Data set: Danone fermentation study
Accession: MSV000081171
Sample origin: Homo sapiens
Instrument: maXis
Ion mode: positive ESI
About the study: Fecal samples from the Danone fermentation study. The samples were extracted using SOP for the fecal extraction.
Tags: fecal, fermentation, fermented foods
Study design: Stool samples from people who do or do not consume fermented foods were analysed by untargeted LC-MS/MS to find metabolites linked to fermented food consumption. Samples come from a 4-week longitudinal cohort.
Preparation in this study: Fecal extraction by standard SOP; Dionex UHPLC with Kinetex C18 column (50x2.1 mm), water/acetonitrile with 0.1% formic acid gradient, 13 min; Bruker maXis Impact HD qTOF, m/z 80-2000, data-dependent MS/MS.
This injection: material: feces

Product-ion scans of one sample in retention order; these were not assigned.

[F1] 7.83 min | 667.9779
117.0901	15
175.1283	18
215.1476	19
244.1663	15
309.2789	16
357.2669	27
365.1405	22
665.4323	100
666.4492	41
667.9740	26

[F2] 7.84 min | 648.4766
108.0862	14
117.0915	20
166.1265	9
175.1325	23
204.1518	17
233.1754	15
291.2186	10
337.1035	100
338.1062	13
645.5026	6

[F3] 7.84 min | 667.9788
175.1339	21
215.1450	15
244.1626	16
311.2889	14
357.2686	16
365.1281	14
659.4733	14
665.4405	100
666.4494	45
667.9810	33

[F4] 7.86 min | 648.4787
109.1022	5
115.0765	8
117.0894	12
137.1075	12
175.1336	19
204.1534	18
233.1770	18
337.1047	100
542.3951	6
645.4544	6

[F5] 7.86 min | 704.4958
123.0421	13
365.1401	51
522.4667	14
524.4294	18
540.4637	100
541.4683	33
542.4455	90
543.4453	16
687.4743	18
702.5109	28

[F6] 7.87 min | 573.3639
165.0189	24
183.0308	22
239.0216	22
257.0315	100
258.0328	27
313.0917	38
369.1544	17
387.1652	17
499.2899	17
500.2910	15

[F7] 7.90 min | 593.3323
108.0888	6
310.3083	5
352.3284	5
470.3488	10
529.3666	5
537.2653	12
538.2775	6
577.3755	5
591.3846	19
593.3309	100

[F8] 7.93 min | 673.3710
249.0829	17
315.2979	11
407.2086	20
669.4438	26
669.9564	50
670.3946	18
670.4528	100
670.9598	40
671.4695	50
673.3647	82

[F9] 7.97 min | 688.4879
117.0891	100
175.1345	38
186.1272	18
215.1447	19
291.2163	25
337.1072	28
479.2638	26
497.2733	30
685.4809	22
686.4899	23

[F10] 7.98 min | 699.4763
117.0919	7
175.1322	7
233.1717	5
273.1847	5
447.2951	4
540.4688	4
688.9982	4
696.9999	19
697.5186	5
699.4784	100

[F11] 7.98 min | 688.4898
81.0310	18
99.0797	20
101.0951	17
117.0923	100
175.1349	55
186.1267	23
244.1672	31
389.2539	18
479.2692	34
685.4945	15

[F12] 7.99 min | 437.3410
133.0982	5
173.1351	5
187.1197	5
213.1615	4
257.1826	4
330.2920	5
405.3547	4
419.3277	4
435.2139	7
437.3459	100

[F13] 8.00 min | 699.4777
117.0904	7
186.1243	4
233.1697	3
273.1942	6
302.2098	3
688.4860	3
688.9810	4
697.0002	12
697.5033	13
699.4792	100

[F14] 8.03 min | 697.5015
117.0889	88
175.1330	100
233.1764	44
244.1684	86
273.1843	44
302.2094	47
505.3410	44
563.3633	44
688.9918	57
697.5045	79

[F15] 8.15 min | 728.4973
117.0911	10
175.1328	6
215.1517	5
357.2776	17
358.2805	6
724.6072	13
725.4717	15
726.0201	12
726.5168	14
728.5008	100

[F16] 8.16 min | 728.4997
117.0910	10
175.1340	9
215.1461	4
357.2717	7
358.2767	4
725.4195	4
725.4869	5
726.0220	12
726.5211	17
728.4998	100

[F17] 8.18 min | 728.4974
117.0905	11
175.1317	9
357.2773	3
365.1329	3
447.2873	4
725.4069	3
725.4825	4
726.0241	16
726.5349	13
728.4999	100

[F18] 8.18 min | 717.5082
99.0799	21
117.0918	100
175.1330	54
186.1249	51
189.1109	17
215.1472	44
233.1775	48
273.1834	30
505.3454	18
679.4739	18

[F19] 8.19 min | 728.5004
117.0914	9
175.1323	5
186.1217	4
215.1456	3
244.1676	3
273.1927	3
570.5071	3
726.0256	19
726.5209	10
728.5010	100

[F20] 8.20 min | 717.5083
99.0801	23
117.0916	100
175.1335	37
176.1357	16
186.1250	36
215.1432	18
233.1730	29
244.1658	32
273.1849	17
447.2943	19

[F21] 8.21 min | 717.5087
117.0906	100
157.1211	30
175.1351	84
186.1257	30
215.1445	31
233.1777	28
244.1647	44
389.2477	24
447.2921	32
505.3343	23

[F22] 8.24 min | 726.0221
117.0920	22
175.1340	25
233.1768	18
273.1836	20
302.2086	30
723.3904	100
723.4789	21
724.3998	69
724.4813	34
726.0218	66

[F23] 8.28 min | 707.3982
87.0455	5
117.0907	6
175.1336	7
204.1558	5
227.1252	3
365.1355	11
577.2705	3
651.3398	7
705.4379	4
707.3988	100

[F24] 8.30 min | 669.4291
87.0445	31
258.1648	10
316.2025	5
493.3921	5
599.4328	12
666.4489	5
666.9089	5
666.9510	25
667.4547	22
669.4305	100

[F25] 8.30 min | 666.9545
87.0459	67
145.0874	19
203.1278	17
342.7445	21
357.2854	31
599.4309	20
646.4366	18
663.4536	31
664.4731	28
666.9565	100

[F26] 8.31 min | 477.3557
125.0540	2
133.0814	2
137.1326	3
191.1811	2
202.1326	2
203.1737	3
426.2854	3
443.4001	2
475.3232	3
477.3555	100

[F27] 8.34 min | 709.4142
337.1087	5
365.1358	9
579.2745	3
635.3348	2
651.3395	3
652.3292	2
653.3462	7
707.3993	35
707.4765	7
709.4133	100

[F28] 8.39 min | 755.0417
117.0907	50
175.1342	37
447.2874	16
505.3370	19
563.3820	17
679.4745	16
737.5103	16
746.5402	16
752.5523	16
755.0423	100

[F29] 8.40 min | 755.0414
117.0905	32
186.1286	20
244.1680	24
389.2511	26
505.3336	22
563.3911	19
621.4186	24
679.4553	23
753.4872	21
755.0471	100

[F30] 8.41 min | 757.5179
117.0892	4
215.1462	2
233.1749	3
244.1698	4
389.2512	2
747.0250	2
754.5132	8
755.0438	18
755.5444	16
757.5192	100

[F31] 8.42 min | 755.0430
175.1371	17
186.1266	32
215.1478	19
331.2135	18
447.3092	23
563.3754	21
621.4216	24
679.4583	17
752.5545	17
755.0417	100

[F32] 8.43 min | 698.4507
87.0428	21
99.0803	4
229.1421	5
675.4584	4
676.4627	3
695.4571	3
695.5207	4
695.9701	36
696.4713	25
698.4534	100

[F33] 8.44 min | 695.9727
87.0448	76
117.0888	12
200.1229	20
203.1281	13
229.1405	14
399.2431	12
625.3983	12
693.4945	50
694.4380	16
695.9714	100

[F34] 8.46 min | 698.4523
87.0436	21
203.1305	4
227.1307	3
258.1645	5
515.3314	3
521.3860	3
695.5477	7
695.9768	32
696.4751	27
698.4528	100

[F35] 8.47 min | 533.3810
167.1091	2
281.2938	2
282.2787	4
337.1001	3
355.3361	3
419.3330	3
519.4989	2
530.3498	2
531.3754	10
533.3818	100

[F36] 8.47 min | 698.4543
87.0437	27
101.0565	4
200.1290	4
287.1987	4
675.4446	4
695.5211	11
695.9771	37
696.4772	22
696.5292	7
698.4507	100

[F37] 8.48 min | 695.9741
87.0440	100
117.0922	17
200.1213	16
203.1319	19
675.4423	21
692.4909	15
693.4848	41
693.5247	62
694.4564	14
695.9680	71

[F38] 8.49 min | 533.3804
110.0988	4
119.0875	4
175.1205	4
263.1823	4
282.2787	6
490.3812	4
530.3781	4
531.3193	4
531.3828	18
533.3808	100

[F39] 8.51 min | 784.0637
117.0890	73
175.1356	34
260.2444	30
335.2274	30
389.2559	31
780.4630	51
781.5907	49
782.0811	31
782.5259	31
784.0706	100

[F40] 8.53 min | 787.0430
260.2380	16
278.2487	5
588.5361	12
589.5370	5
750.5905	9
751.5950	7
784.0538	14
784.5661	16
785.0560	7
787.0422	100

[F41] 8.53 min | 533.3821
87.0431	1
134.0930	1
159.0668	1
282.2705	2
397.3309	1
469.4729	2
487.3920	1
531.3134	2
531.3822	4
533.3821	100

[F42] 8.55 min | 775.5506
117.0909	100
175.1360	36
186.1245	41
215.1434	24
233.1731	37
244.1662	31
273.1886	19
291.2174	15
447.2973	15
563.3803	21

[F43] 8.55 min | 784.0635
117.0897	29
186.1247	22
260.2383	25
588.5312	48
621.4148	19
737.5026	21
750.5858	39
780.4586	45
781.5877	38
784.0629	100

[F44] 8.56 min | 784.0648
99.0815	17
117.0907	26
175.1326	20
260.2383	14
447.2907	19
606.5464	12
621.4129	12
780.4647	15
781.5883	28
784.0648	100

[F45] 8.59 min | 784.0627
175.1333	20
233.1723	21
389.2505	26
447.2971	23
505.3322	25
563.3744	17
776.0513	19
780.4614	43
781.5896	23
784.0649	100

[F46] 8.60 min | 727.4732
87.0437	16
117.0906	3
203.1326	3
229.1445	3
287.1841	3
704.4773	5
704.9707	4
724.9976	32
725.4989	24
727.4742	100

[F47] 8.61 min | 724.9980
87.0443	84
99.0800	25
175.1330	21
229.1400	26
704.4672	33
721.4902	23
722.5115	28
723.0226	22
723.4911	17
724.9999	100

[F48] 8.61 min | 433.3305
105.0634	5
167.0707	7
197.0059	6
197.9994	6
391.1026	6
413.1654	6
413.3258	6
431.2635	6
431.3625	8
433.3313	100

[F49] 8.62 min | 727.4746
87.0446	18
203.1250	5
337.1094	4
341.1917	4
359.2048	3
704.4705	5
704.9758	4
724.9973	31
725.4952	23
727.4742	100

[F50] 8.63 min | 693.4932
87.0461	6
125.0944	5
337.1026	4
395.2469	4
505.3744	4
656.5205	3
690.4759	8
691.4756	19
691.5139	26
693.4950	100

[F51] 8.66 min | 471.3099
139.0753	3
337.1177	2
388.3546	2
413.3772	3
431.3924	2
457.3711	3
468.3896	8
469.3184	2
469.3629	3
471.3087	100

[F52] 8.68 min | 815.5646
99.0821	4
117.0904	8
244.1660	6
337.1035	4
365.1274	4
471.3159	6
811.4683	6
813.0948	12
813.5854	19
815.5635	100

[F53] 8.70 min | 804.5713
108.0866	20
117.0909	100
175.1324	50
186.1218	44
215.1436	34
291.2211	29
302.2055	20
365.1347	20
633.4546	21
801.5800	19

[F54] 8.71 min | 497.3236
181.0862	4
193.1267	5
203.1283	4
243.8624	4
277.2314	4
494.5659	16
495.3349	4
495.4270	6
495.5633	16
497.3233	100

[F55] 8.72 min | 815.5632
117.0918	3
215.1465	3
355.0284	3
389.2566	2
445.2826	2
621.4246	3
679.4630	3
813.0876	15
813.5881	13
815.5627	100

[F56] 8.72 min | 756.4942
87.0447	24
203.1255	3
229.1438	6
337.1067	17
733.9989	6
753.5300	3
754.0175	29
754.3940	4
754.5247	27
756.4922	100

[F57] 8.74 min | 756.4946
87.0436	19
200.1210	4
203.1252	4
258.1627	4
337.1045	9
733.4864	4
733.9969	4
754.0203	32
754.5196	27
756.4954	100

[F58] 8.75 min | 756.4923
87.0444	16
258.1620	5
287.1817	3
337.1051	17
733.4935	4
733.9879	5
753.5678	3
754.0228	23
754.5214	30
756.4956	100

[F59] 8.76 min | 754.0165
81.0301	10
87.0436	76
203.1274	13
337.1048	43
338.1102	10
733.4988	25
733.9904	16
751.5587	28
752.0447	16
754.0182	100

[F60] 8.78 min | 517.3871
196.1403	2
203.1452	2
233.1161	33
234.1205	2
235.1314	12
251.1262	2
491.1529	2
515.3527	11
515.4593	2
517.3868	100

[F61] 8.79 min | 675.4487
157.1246	13
337.1049	35
357.2766	56
358.2814	22
365.1361	69
366.1409	16
672.9698	20
673.4627	45
673.5143	18
675.4517	100

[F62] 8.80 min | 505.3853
127.1123	2
139.1174	2
307.3186	2
400.2443	2
457.2765	3
478.3369	2
503.2293	3
503.2870	13
503.3610	3
505.3879	100

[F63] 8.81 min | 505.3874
121.0279	5
123.0391	3
144.0926	4
215.1459	4
280.2683	3
365.1405	4
503.1499	3
503.2776	45
503.3279	6
505.3876	100

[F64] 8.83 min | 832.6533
215.1450	18
261.2226	27
278.2469	30
302.2078	21
634.5795	95
635.5882	33
652.5859	100
653.5911	71
829.6377	57
830.6292	25

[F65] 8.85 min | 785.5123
87.0441	23
200.1223	4
258.1639	5
365.1308	5
606.5585	4
733.4878	4
782.5345	4
783.0349	23
783.5406	31
785.5143	100

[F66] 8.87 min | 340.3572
102.0914	2
116.1026	1
163.0760	2
170.1513	1
228.2358	1
256.1663	1
338.0617	1
338.1083	15
338.3391	2
340.3581	100

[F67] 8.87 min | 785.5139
87.0435	16
117.0909	3
203.1284	2
229.1474	5
533.3376	3
762.5289	9
763.0074	4
783.0393	25
783.5368	36
785.5148	100

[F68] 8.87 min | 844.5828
117.0916	8
175.1328	5
365.1406	3
505.3347	3
621.4189	3
841.2356	3
841.5751	12
842.1020	21
842.6006	14
844.5825	100

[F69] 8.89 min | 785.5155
87.0445	15
200.1231	4
203.1279	4
591.3686	3
733.4926	3
762.5200	4
763.0167	5
783.0380	30
783.5413	34
785.5153	100

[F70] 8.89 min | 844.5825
117.0907	5
175.1313	3
621.4111	4
833.5925	3
841.2372	3
841.5728	4
841.9086	3
842.1058	19
842.6083	17
844.5833	100

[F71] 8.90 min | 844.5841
117.0913	2
175.1334	4
447.2944	2
841.0849	2
841.2363	3
841.5884	6
841.9107	2
842.1066	19
842.6028	17
844.5854	100

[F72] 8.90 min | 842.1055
117.0905	35
175.1333	25
233.1743	21
447.2920	19
505.3338	23
563.3850	24
679.4653	33
839.5652	35
839.6120	22
842.1066	100

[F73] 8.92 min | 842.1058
117.0921	37
175.1338	33
389.2543	21
447.2949	28
563.3702	23
621.4171	36
680.4645	19
737.5029	21
839.6161	27
842.1062	100

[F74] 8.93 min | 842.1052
117.0916	23
175.1319	18
233.1761	15
389.2506	14
447.2949	17
505.3298	16
563.3765	18
621.4188	20
679.4554	15
842.1055	100

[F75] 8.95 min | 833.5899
117.0909	80
175.1331	100
186.1247	65
215.1460	76
233.1748	64
244.1671	63
273.1865	47
302.2079	46
505.3368	49
737.5027	42

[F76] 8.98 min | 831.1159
99.0798	56
117.0909	100
175.1332	91
186.1240	54
215.1467	72
244.1662	63
273.1863	51
563.3797	56
828.5635	51
829.5611	97

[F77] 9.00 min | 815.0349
87.0428	25
99.0795	6
117.0909	6
175.1321	8
791.5316	12
792.0378	8
812.0629	34
812.5569	30
813.0582	14
815.0364	100

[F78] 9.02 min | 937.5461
337.1056	5
649.2769	5
751.3383	7
765.5507	6
807.4188	7
881.4680	9
882.4897	9
934.6534	5
935.5364	74
937.5474	100

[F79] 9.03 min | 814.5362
87.0447	13
117.0891	3
200.1250	3
791.5307	8
792.0334	4
792.5328	4
811.6082	3
812.0602	32
812.5633	32
814.5350	100

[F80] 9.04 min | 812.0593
87.0441	88
117.0902	15
157.1213	12
175.1325	14
203.1269	15
791.5347	48
792.0473	19
809.5888	34
810.0906	18
812.0571	100

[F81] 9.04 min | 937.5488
395.0260	3
751.3586	4
764.5627	3
765.5651	6
807.4109	5
808.4158	4
879.4756	3
881.4839	7
935.5308	39
937.5485	100

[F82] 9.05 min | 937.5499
251.1288	3
395.0225	2
751.3582	4
765.5587	2
779.4172	3
807.4085	4
881.4898	4
933.7115	2
935.5327	23
937.5507	100

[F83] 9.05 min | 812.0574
81.0321	12
87.0436	52
203.1289	21
291.2212	11
762.5145	14
791.5344	26
792.0307	12
809.5832	26
810.1049	19
812.0598	100

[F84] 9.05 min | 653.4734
117.0915	5
121.0985	8
317.2068	7
337.1041	100
338.1112	27
339.1069	6
411.3660	23
412.3633	13
651.5132	6
653.4757	57

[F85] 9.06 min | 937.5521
337.1129	1
395.0243	2
695.2922	2
751.3553	4
779.4015	1
807.4128	7
808.4216	2
881.4929	6
935.5275	16
937.5501	100

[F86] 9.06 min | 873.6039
99.0781	3
101.0694	2
117.0915	5
175.1336	7
331.2115	3
447.2903	2
487.3158	3
871.1258	17
871.6260	18
873.6027	100

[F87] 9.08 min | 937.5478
705.3395	3
751.3471	4
752.3555	2
765.5791	4
807.4173	7
808.4244	5
880.6093	2
881.4778	4
935.5277	11
937.5510	100

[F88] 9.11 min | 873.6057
117.0922	4
447.2940	2
505.3317	3
563.3757	4
621.4199	3
679.4583	3
795.5407	2
871.1288	12
871.6317	13
873.6033	100

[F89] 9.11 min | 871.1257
117.0903	16
175.1343	17
505.3310	14
563.3745	19
621.4235	17
679.4612	24
737.4999	13
795.5485	16
868.6417	24
871.1236	100

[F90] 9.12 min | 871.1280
117.0911	19
175.1320	9
331.2310	9
389.2511	11
563.3770	13
679.4619	11
737.5084	9
862.6132	9
868.6465	13
871.1268	100

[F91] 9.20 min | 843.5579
87.0447	16
175.1322	3
527.4135	5
820.5567	6
821.0603	7
821.5521	4
841.0800	31
841.5816	38
841.9202	9
843.5579	100

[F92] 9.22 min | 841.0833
87.0439	48
233.1774	11
675.4908	15
820.5543	35
821.0522	18
821.5633	16
838.6036	16
839.1061	16
839.5592	14
841.0810	100

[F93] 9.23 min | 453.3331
97.1040	5
129.0927	7
137.0089	5
187.0361	91
188.0449	6
188.9915	5
283.2244	8
295.3139	5
451.3905	6
453.3301	100

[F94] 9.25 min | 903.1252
365.1372	5
735.4511	4
815.0341	6
899.6803	12
900.1488	21
900.3166	4
900.6557	25
901.1485	13
901.6130	24
903.1252	100

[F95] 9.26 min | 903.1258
117.0909	8
680.4581	4
738.5128	4
899.6337	9
899.6771	12
900.1467	31
900.6455	27
901.1504	15
901.6118	21
903.1251	100

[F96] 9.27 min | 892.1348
99.0800	33
117.0907	100
175.1332	71
186.1218	46
215.1469	30
233.1761	29
273.1871	38
447.3076	25
737.5084	31
889.6595	51

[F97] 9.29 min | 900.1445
117.0922	29
175.1355	24
389.2553	15
447.2966	22
505.3412	31
563.3779	27
621.4182	17
897.6729	17
898.1512	17
900.1517	100

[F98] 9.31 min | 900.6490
117.0917	18
505.3378	15
563.3718	17
621.4214	16
679.4554	18
737.5010	17
853.5775	16
898.6646	23
899.1390	22
900.6486	100

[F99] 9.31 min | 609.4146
81.0308	6
117.0904	6
186.1252	7
247.8294	5
331.2046	7
389.2506	5
411.3564	4
447.2917	4
525.3552	4
609.4146	100

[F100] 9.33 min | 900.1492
117.0913	13
233.1754	9
505.3427	13
563.3802	10
679.4573	14
737.5043	11
795.5419	9
897.6699	14
898.1772	11
900.1453	100

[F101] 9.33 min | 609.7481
117.0890	4
186.1277	4
215.1460	7
248.1632	4
267.1779	4
331.2090	4
409.2679	4
411.3606	5
563.3755	4
609.7470	100

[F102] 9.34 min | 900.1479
117.0909	11
302.2100	10
505.3396	9
563.3753	11
621.4188	13
679.4635	10
737.5054	8
795.5501	9
897.6596	9
900.1496	100

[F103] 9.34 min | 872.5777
87.0439	19
159.1395	3
203.1292	3
849.5726	10
850.0641	6
850.5831	5
851.0786	3
870.0980	25
870.6023	24
872.5795	100

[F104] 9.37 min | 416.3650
123.0805	6
135.0814	3
150.0683	24
151.0756	71
152.0815	12
164.0826	4
177.0919	5
191.1076	20
205.1240	3
416.3639	100

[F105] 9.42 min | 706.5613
245.1542	6
355.2641	100
356.2685	20
365.1359	35
366.1345	7
373.2739	24
374.2728	7
703.5155	14
704.5428	12
704.9755	7

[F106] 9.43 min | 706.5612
227.2017	17
355.2625	100
356.2636	24
365.1342	72
366.1428	9
373.2715	32
374.2795	15
703.4852	7
704.5477	21
704.9809	9

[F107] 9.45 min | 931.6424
117.0899	11
233.1755	4
795.5539	4
927.6274	4
927.6890	4
928.1589	9
928.6550	10
929.1736	25
929.6748	22
931.6454	100

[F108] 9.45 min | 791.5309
87.0438	18
99.0797	20
117.0874	13
157.1214	34
175.1373	14
206.1399	20
768.5284	17
789.0522	41
789.5639	49
791.5331	100

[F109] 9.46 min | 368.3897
88.0766	1
109.0988	1
121.1000	1
158.1618	1
165.1265	1
342.6725	1
347.2228	1
350.9272	1
366.1399	17
368.3890	100

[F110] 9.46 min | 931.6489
99.0796	3
117.0932	8
175.1316	4
505.3400	3
737.5062	4
928.1454	3
928.6637	4
929.1679	18
929.6724	21
931.6454	100

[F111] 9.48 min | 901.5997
87.0447	13
145.0869	3
203.1281	4
878.5961	9
879.0880	5
879.5921	5
898.6035	4
899.1178	29
899.6249	29
901.6003	100

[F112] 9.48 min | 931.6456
117.0905	3
447.2959	3
505.3404	2
927.6615	3
927.6923	3
928.6695	3
929.1700	11
929.5850	3
929.6667	17
931.6445	100

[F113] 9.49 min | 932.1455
175.1317	4
244.1647	3
505.3317	4
563.3760	3
928.6682	3
929.1657	19
929.6667	18
930.1679	9
930.6439	19
932.1485	100

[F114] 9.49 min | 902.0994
87.0431	11
203.1281	5
850.0793	4
878.5946	13
879.0969	12
879.6075	6
899.1183	23
899.6259	34
900.1295	17
902.0999	100

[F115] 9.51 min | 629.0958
87.0451	4
117.0908	6
186.1262	7
306.2052	7
389.2462	5
563.3787	4
625.5056	10
626.5067	8
627.4776	5
629.0955	100

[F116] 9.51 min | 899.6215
87.0438	78
203.1302	21
841.9153	20
842.2539	26
878.5972	36
879.0991	36
879.6024	17
896.6569	16
897.1631	17
899.6264	100

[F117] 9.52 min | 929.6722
117.0903	20
447.2926	18
505.3318	17
563.3724	20
621.4186	30
679.4578	18
737.5055	22
853.5852	19
926.6921	16
929.6674	100

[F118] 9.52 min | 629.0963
81.0311	4
175.1297	4
186.1301	3
345.2086	5
389.2450	4
621.4143	4
625.5038	4
626.4969	5
627.4520	6
629.0968	100
